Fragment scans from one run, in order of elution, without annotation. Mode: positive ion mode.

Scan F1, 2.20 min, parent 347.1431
99.045 62
110.034 95
111.045 90
125.060 224
127.038 118
139.038 108
153.054 139
154.062 147
177.116 111
181.046 64
185.080 999
186.082 121
294.262 72
294.917 67
321.269 67
333.277 70
334.276 75
337.950 64

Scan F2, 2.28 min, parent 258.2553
89.057 749
109.101 655
111.082 687
117.095 749
129.071 687
137.060 624
148.063 781
151.149 999
165.096 718
183.103 812
193.091 874
213.050 655
217.956 749
233.291 749
237.066 749
240.236 655
241.118 655
256.199 718

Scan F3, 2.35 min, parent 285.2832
97.102 523
101.058 298
103.076 715
115.074 251
117.090 371
121.105 278
129.062 258
130.051 364
135.115 271
153.126 397
173.154 251
181.154 265
187.171 218
191.181 291
215.194 258
247.236 304
283.111 232
283.151 999

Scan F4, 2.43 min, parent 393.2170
105.033 666
149.021 999
174.024 555
192.078 610
197.081 583
225.117 610
256.094 638
275.107 610
295.112 694
304.204 749
305.909 638
309.165 583
310.727 610
316.112 583
334.273 638
334.945 694
340.285 666
341.946 694

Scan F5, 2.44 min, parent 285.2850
103.076 162
112.084 119
117.094 139
121.099 162
125.095 153
130.048 210
133.097 119
136.119 129
147.078 124
149.133 196
201.135 139
203.122 129
229.215 186
244.159 134
265.142 153
283.112 196
283.153 999
283.262 177

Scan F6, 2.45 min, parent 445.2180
111.042 74
122.069 85
159.971 78
162.105 85
167.103 78
175.138 99
189.089 92
193.089 85
247.135 194
248.133 131
249.039 81
261.094 78
265.144 999
266.144 201
356.221 78
381.968 81
440.876 92
442.325 99

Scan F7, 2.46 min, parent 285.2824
95.085 233
103.073 311
109.102 216
111.081 166
135.118 166
159.136 161
177.050 211
187.170 172
201.176 178
229.220 150
243.236 216
247.136 166
247.232 150
248.139 150
265.146 178
268.980 150
283.114 200
283.154 999

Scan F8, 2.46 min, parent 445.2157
119.086 87
129.075 87
148.087 81
149.103 74
163.076 68
172.085 68
173.152 71
193.092 90
227.054 87
247.133 245
248.134 68
265.144 999
266.146 220
290.085 78
364.945 68
391.980 74
392.819 90
429.240 71

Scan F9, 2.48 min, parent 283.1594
95.093 446
103.073 510
117.059 468
126.095 574
129.057 468
135.117 850
151.058 616
151.147 446
185.119 574
191.093 489
191.164 531
201.188 808
202.165 446
205.201 446
227.078 446
265.139 765
265.984 616
281.135 999

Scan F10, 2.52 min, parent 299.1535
105.068 91
135.083 107
149.063 91
157.057 91
173.002 91
186.064 107
191.102 91
203.068 170
230.033 107
241.022 91
245.112 107
257.247 999
258.249 162
259.263 178
275.258 130
279.136 126
297.132 130
297.168 225

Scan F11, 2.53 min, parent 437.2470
105.033 845
163.961 961
171.044 922
181.046 922
209.073 769
245.989 769
250.066 845
267.117 807
289.070 845
293.161 769
297.082 769
306.097 961
351.121 999
374.975 961
415.293 845
417.264 807
419.383 769
420.181 807

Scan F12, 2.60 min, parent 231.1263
101.060 109
111.044 151
129.091 63
151.040 41
155.045 53
155.071 141
157.081 78
173.079 428
173.112 61
181.094 49
184.173 49
186.105 46
189.114 49
199.095 146
213.112 53
217.106 999
229.095 46

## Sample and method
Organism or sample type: Homo sapiens
Instrument: maXis
Material: skin swab
Data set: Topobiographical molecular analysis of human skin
